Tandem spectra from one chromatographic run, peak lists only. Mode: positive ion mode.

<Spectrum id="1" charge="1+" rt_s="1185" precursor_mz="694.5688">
<MZ>184.074 185.078 186.079</MZ>
<rel_int>100.0 28.0 12.1</rel_int>
</Spectrum>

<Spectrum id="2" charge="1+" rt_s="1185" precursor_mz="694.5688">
<MZ>184.016 185.015 186.007</MZ>
<rel_int>100.0 33.5 13.8</rel_int>
</Spectrum>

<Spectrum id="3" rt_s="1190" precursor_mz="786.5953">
<MZ>184.072 185.077 186.100 367.281 504.321 506.316 726.489 727.555 743.536 786.602</MZ>
<rel_int>100.0 22.3 4.7 6.8 8.8 5.4 5.2 4.9 20.4 45.0</rel_int>
</Spectrum>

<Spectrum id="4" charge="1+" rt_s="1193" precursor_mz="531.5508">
<MZ>105.001 259.314 271.314 289.324</MZ>
<rel_int>4.2 13.8 100.0 20.4</rel_int>
</Spectrum>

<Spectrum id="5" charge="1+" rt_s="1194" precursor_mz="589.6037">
<MZ>165.124 213.264 247.312 251.298 309.253 319.307 321.190 338.705 361.423 457.519 491.431 493.600 502.465 512.704 513.627 517.291 531.625 562.607 570.702 571.589 572.650</MZ>
<rel_int>6.1 11.5 22.2 52.2 6.6 6.5 4.1 14.1 4.6 17.0 8.5 6.2 12.3 9.1 61.6 5.9 100.0 7.5 5.5 54.4 24.3</rel_int>
</Spectrum>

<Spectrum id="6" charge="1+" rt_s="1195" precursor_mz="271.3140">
<MZ>67.074 93.096 95.134 103.140 123.121 135.167 240.299 253.276</MZ>
<rel_int>23.2 64.6 23.6 6.8 5.5 100.0 39.8 39.3</rel_int>
</Spectrum>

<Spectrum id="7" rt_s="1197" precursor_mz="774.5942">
<MZ>184.035 185.042 385.255 390.293 756.523</MZ>
<rel_int>65.7 14.9 35.0 100.0 15.5</rel_int>
</Spectrum>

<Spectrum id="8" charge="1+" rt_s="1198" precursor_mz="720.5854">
<MZ>184.074 185.078 186.079</MZ>
<rel_int>100.0 26.8 11.0</rel_int>
</Spectrum>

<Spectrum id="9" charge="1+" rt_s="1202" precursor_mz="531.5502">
<MZ>105.001 184.074 207.030 236.172 259.314 271.314 282.814 289.323 328.064 433.398 441.302 523.202</MZ>
<rel_int>26.8 12.8 6.3 5.9 12.1 100.0 5.4 20.7 5.4 6.2 6.3 6.1</rel_int>
</Spectrum>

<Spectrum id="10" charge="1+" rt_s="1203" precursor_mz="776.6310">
<MZ>385.236 386.265 387.223 390.264 391.241 392.244 591.539 635.506 717.420 733.495 758.506</MZ>
<rel_int>22.3 44.8 31.3 74.1 100.0 55.7 4.4 11.7 12.5 6.9 28.0</rel_int>
</Spectrum>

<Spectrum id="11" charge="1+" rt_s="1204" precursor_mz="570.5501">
<MZ>121.085 123.154 135.017 137.087 149.175 151.190 207.177 225.189 254.285 271.293 272.321 328.299 496.512</MZ>
<rel_int>4.5 4.5 9.7 5.0 6.5 4.3 4.4 45.4 22.3 4.6 100.0 13.9 12.5</rel_int>
</Spectrum>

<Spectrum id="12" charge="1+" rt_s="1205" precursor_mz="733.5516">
<MZ>120.967 145.999 164.009 184.075 401.209 448.284 570.551 592.533 690.511 733.553</MZ>
<rel_int>54.9 5.2 100.0 16.0 4.2 7.8 87.5 81.0 19.2 4.5</rel_int>
</Spectrum>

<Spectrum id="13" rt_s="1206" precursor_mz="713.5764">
<MZ>570.549 571.555 572.556</MZ>
<rel_int>9.6 13.1 100.0</rel_int>
</Spectrum>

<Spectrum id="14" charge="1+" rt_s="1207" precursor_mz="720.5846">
<MZ>184.074 185.078 186.079</MZ>
<rel_int>100.0 26.9 11.3</rel_int>
</Spectrum>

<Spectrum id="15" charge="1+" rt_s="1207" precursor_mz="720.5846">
<MZ>184.069 185.050 186.041</MZ>
<rel_int>100.0 27.7 12.7</rel_int>
</Spectrum>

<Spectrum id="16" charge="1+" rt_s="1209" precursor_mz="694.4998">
<MZ>184.074 185.078 186.079 374.331 537.319 654.746</MZ>
<rel_int>100.0 30.4 12.2 4.1 8.8 4.1</rel_int>
</Spectrum>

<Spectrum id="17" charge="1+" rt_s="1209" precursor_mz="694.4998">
<MZ>184.003 185.142 186.168 269.310 308.142 311.679 338.840 415.690 438.375 511.096 523.837 537.498 553.647 569.814 570.571 574.688 596.438 606.773 607.504 650.742 657.200 662.710 676.686 677.618</MZ>
<rel_int>100.0 29.3 5.7 6.1 5.0 5.9 5.2 6.0 9.9 6.0 5.9 8.8 25.2 6.5 13.8 7.7 11.6 13.2 48.4 6.2 5.4 4.0 23.5 9.6</rel_int>
</Spectrum>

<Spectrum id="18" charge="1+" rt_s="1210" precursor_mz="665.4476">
<MZ>184.055 185.131 283.206 290.332 310.207 312.306 341.331 361.399 381.403 497.329 519.374 533.922 553.461 567.575 577.343 586.719 589.529 604.635 607.435 608.512 609.449 628.742 630.456 646.787 647.539 648.245 650.285</MZ>
<rel_int>53.1 4.2 6.6 8.1 8.8 12.8 10.2 6.4 18.3 8.6 5.4 4.8 50.5 16.2 4.7 12.5 6.5 8.6 4.6 31.0 100.0 9.2 7.0 29.4 64.3 25.8 8.6</rel_int>
</Spectrum>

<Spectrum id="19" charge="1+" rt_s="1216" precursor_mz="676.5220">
<MZ>124.938 266.284 267.290 311.260 312.263 313.266 364.263 365.267 366.268</MZ>
<rel_int>5.5 7.2 8.1 67.9 100.0 67.6 10.4 12.3 7.7</rel_int>
</Spectrum>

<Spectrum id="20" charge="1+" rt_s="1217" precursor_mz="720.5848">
<MZ>184.075 185.078 186.079</MZ>
<rel_int>100.0 24.8 10.1</rel_int>
</Spectrum>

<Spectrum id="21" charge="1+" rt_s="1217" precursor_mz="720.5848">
<MZ>184.024 185.010 186.004</MZ>
<rel_int>100.0 30.5 14.6</rel_int>
</Spectrum>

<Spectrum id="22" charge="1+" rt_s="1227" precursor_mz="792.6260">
<MZ>184.084 607.597 650.511 651.569 732.556 733.629 734.551 749.547 774.644</MZ>
<rel_int>18.3 23.2 4.5 100.0 6.3 66.7 85.4 11.1 17.1</rel_int>
</Spectrum>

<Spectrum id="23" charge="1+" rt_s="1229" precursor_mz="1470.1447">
<MZ>734.544 735.544 736.530 748.549 749.565 750.611 918.584 1411.136</MZ>
<rel_int>56.9 100.0 51.6 7.9 14.4 8.1 6.5 5.9</rel_int>
</Spectrum>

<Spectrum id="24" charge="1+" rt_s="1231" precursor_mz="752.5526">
<MZ>361.283 362.266 363.381 364.258 365.263 366.267 387.304 388.319 389.303 390.287 391.287 392.264 611.556 693.570 709.455 734.523</MZ>
<rel_int>6.3 11.5 9.6 75.1 100.0 47.5 27.7 62.6 42.7 28.9 43.1 23.5 6.1 12.7 10.2 61.2</rel_int>
</Spectrum>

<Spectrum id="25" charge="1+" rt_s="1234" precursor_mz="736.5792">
<MZ>184.074 185.078 186.079</MZ>
<rel_int>100.0 25.4 11.2</rel_int>
</Spectrum>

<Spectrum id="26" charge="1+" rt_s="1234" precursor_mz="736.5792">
<MZ>184.047 185.053 186.073</MZ>
<rel_int>100.0 28.8 12.9</rel_int>
</Spectrum>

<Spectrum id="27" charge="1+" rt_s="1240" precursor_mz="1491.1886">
<MZ>730.707 731.658 732.628 745.757 746.726 759.601 760.617 761.590 762.625 774.579 775.632 942.385 943.629 944.681 1433.154</MZ>
<rel_int>13.7 64.9 65.0 4.3 6.0 5.1 89.0 93.5 6.8 11.0 7.1 6.5 90.8 100.0 6.5</rel_int>
</Spectrum>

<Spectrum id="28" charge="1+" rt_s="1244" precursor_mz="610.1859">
<MZ>91.058 149.046 167.056 221.086 225.044 239.096 281.053 285.011 299.063 344.978 355.072 400.987 415.039 418.997</MZ>
<rel_int>10.1 21.3 10.4 28.0 4.0 25.5 12.8 44.4 32.5 8.3 100.0 13.1 10.3 12.1</rel_int>
</Spectrum>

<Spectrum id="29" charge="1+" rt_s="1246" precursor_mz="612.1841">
<MZ>91.058 149.046 151.043 167.056 221.085 222.086 223.082 239.096 240.097 241.093 281.053 283.050 285.011 286.012 287.009 299.063 300.064 301.061 344.978 346.976 355.072 356.072 357.070 400.985 401.986 402.984 417.037 420.995</MZ>
<rel_int>19.5 29.9 6.1 14.5 28.6 10.5 14.2 32.4 9.8 13.1 10.7 8.7 43.4 16.4 32.7 27.2 12.4 22.4 5.2 7.5 61.3 46.2 100.0 5.5 5.8 18.1 12.5 14.8</rel_int>
</Spectrum>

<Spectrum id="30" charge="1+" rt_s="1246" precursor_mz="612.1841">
<MZ>221.076 281.107 283.070 355.109 356.140 357.126 371.090 373.134 579.209</MZ>
<rel_int>5.5 6.4 6.0 61.3 40.3 100.0 4.0 5.4 7.5</rel_int>
</Spectrum>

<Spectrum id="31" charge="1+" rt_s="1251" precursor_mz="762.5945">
<MZ>184.054 185.041 186.031 378.331 385.347</MZ>
<rel_int>100.0 30.3 8.5 11.5 5.1</rel_int>
</Spectrum>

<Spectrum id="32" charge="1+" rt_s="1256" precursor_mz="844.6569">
<MZ>659.577 784.611 785.843 786.599</MZ>
<rel_int>100.0 5.2 12.3 81.4</rel_int>
</Spectrum>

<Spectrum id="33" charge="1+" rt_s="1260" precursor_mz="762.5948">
<MZ>184.075 185.078 186.079</MZ>
<rel_int>100.0 23.2 8.3</rel_int>
</Spectrum>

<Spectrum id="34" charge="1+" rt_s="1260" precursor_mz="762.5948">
<MZ>184.052 185.079 186.076 506.341 718.579 719.543</MZ>
<rel_int>100.0 25.2 9.5 9.1 5.3 8.7</rel_int>
</Spectrum>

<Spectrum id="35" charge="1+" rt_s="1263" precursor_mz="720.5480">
<MZ>184.074 185.079 198.090 578.523 579.529</MZ>
<rel_int>100.0 5.0 23.8 4.6 32.9</rel_int>
</Spectrum>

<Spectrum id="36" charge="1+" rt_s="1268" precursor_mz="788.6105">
<MZ>184.052 185.020 186.015 506.372</MZ>
<rel_int>100.0 23.3 5.7 7.5</rel_int>
</Spectrum>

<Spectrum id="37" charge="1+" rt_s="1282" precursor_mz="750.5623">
<MZ>146.983 184.074 185.078 186.079</MZ>
<rel_int>4.3 100.0 23.9 10.7</rel_int>
</Spectrum>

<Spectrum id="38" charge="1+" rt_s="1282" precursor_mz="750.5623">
<MZ>184.050 185.046 186.055 359.305 364.354 390.308 392.314 604.615 609.638 625.688 626.584 663.439 705.766 706.560 707.576</MZ>
<rel_int>100.0 29.0 7.4 4.4 7.3 5.1 18.0 4.2 6.9 7.5 42.9 17.6 4.2 32.2 36.0</rel_int>
</Spectrum>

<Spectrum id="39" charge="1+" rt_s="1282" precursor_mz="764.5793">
<MZ>378.292 387.312 404.351 746.593</MZ>
<rel_int>100.0 47.2 14.6 16.2</rel_int>
</Spectrum>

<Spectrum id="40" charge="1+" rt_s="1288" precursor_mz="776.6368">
<MZ>184.032 185.005 186.028 385.244 392.247 652.595 732.495 733.513</MZ>
<rel_int>100.0 23.4 8.9 6.0 13.1 5.6 6.1 16.7</rel_int>
</Spectrum>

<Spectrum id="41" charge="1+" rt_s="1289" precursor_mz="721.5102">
<MZ>133.087 184.075 185.078 186.079 187.082</MZ>
<rel_int>5.0 100.0 39.7 44.7 9.3</rel_int>
</Spectrum>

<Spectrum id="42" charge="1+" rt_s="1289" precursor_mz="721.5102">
<MZ>184.102 185.074 186.084 187.076 291.264 364.305 480.398 482.387 483.385 581.683 598.690 607.563 663.046 663.682 679.560 704.635 705.496</MZ>
<rel_int>100.0 54.9 42.1 11.5 5.7 4.1 7.2 6.9 6.7 7.7 10.0 5.2 10.6 36.3 38.6 11.1 85.4</rel_int>
</Spectrum>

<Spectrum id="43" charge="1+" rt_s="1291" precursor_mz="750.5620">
<MZ>146.982 184.074 185.078 186.079 279.271 462.336 707.497</MZ>
<rel_int>5.0 100.0 28.0 12.8 4.1 6.0 6.2</rel_int>
</Spectrum>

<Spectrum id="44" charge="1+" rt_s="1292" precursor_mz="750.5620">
<MZ>184.062 185.144 186.034 359.351 361.375 364.354 387.185 390.403 392.383 462.482 482.330 561.485 608.409 609.530 623.300 626.581 627.737 631.171 652.698 663.503 690.944 691.684 706.970 707.638 721.276 722.285 729.057 732.636</MZ>
<rel_int>84.5 31.5 7.2 18.1 4.8 39.6 23.1 18.1 29.2 40.0 6.7 5.9 5.5 33.0 7.6 60.9 7.7 7.1 21.8 22.2 12.3 40.3 39.2 100.0 56.6 7.9 5.5 15.0</rel_int>
</Spectrum>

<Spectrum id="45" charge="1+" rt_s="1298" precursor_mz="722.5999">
<MZ>184.074 185.078 186.079</MZ>
<rel_int>100.0 25.9 10.9</rel_int>
</Spectrum>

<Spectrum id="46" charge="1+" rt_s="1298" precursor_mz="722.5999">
<MZ>184.039 185.052 186.047</MZ>
<rel_int>100.0 26.8 12.7</rel_int>
</Spectrum>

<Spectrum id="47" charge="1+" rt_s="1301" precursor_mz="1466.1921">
<MZ>719.948 720.590 721.591 722.591 734.546 744.716 745.727 746.593 760.618 903.611 929.632 1407.020</MZ>
<rel_int>10.0 88.6 12.8 5.6 15.6 5.1 12.9 100.0 15.6 8.9 8.0 7.0</rel_int>
</Spectrum>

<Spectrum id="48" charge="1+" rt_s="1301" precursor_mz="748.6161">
<MZ>184.048 185.075 186.154 386.314 607.562 625.583 705.533</MZ>
<rel_int>100.0 30.2 9.9 5.1 7.3 4.1 57.5</rel_int>
</Spectrum>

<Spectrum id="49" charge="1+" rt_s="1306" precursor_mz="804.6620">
<MZ>184.028 385.299 386.393 387.356 418.341 419.396 420.404 464.394 466.408 523.415 537.590 538.745 595.504 605.567 619.542 663.560 664.624 681.479 743.771 745.490 746.652 760.343 761.507 762.493 768.591 774.704 786.625 787.594</MZ>
<rel_int>18.6 16.2 21.3 5.6 39.9 47.6 28.7 20.3 6.6 6.0 5.6 4.3 4.6 61.6 56.5 100.0 25.1 5.9 4.3 80.9 81.4 6.9 82.2 25.3 5.2 19.9 13.5 12.8</rel_int>
</Spectrum>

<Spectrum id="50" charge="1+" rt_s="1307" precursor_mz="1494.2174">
<MZ>745.980 746.645 747.605 748.599 760.592 761.622 762.670 929.717 930.669 931.700 1435.217</MZ>
<rel_int>5.3 56.1 100.0 53.9 9.0 14.6 8.2 4.7 7.6 6.4 4.3</rel_int>
</Spectrum>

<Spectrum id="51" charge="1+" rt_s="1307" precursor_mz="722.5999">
<MZ>184.074 185.078 186.079</MZ>
<rel_int>100.0 27.2 11.3</rel_int>
</Spectrum>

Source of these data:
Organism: Homo sapiens
MS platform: LTQ Orbitrap Velos
Treatment: viral protein NSP8 plasmid
Time: 48 h
Strain: HEK293T
Material: cells
Title: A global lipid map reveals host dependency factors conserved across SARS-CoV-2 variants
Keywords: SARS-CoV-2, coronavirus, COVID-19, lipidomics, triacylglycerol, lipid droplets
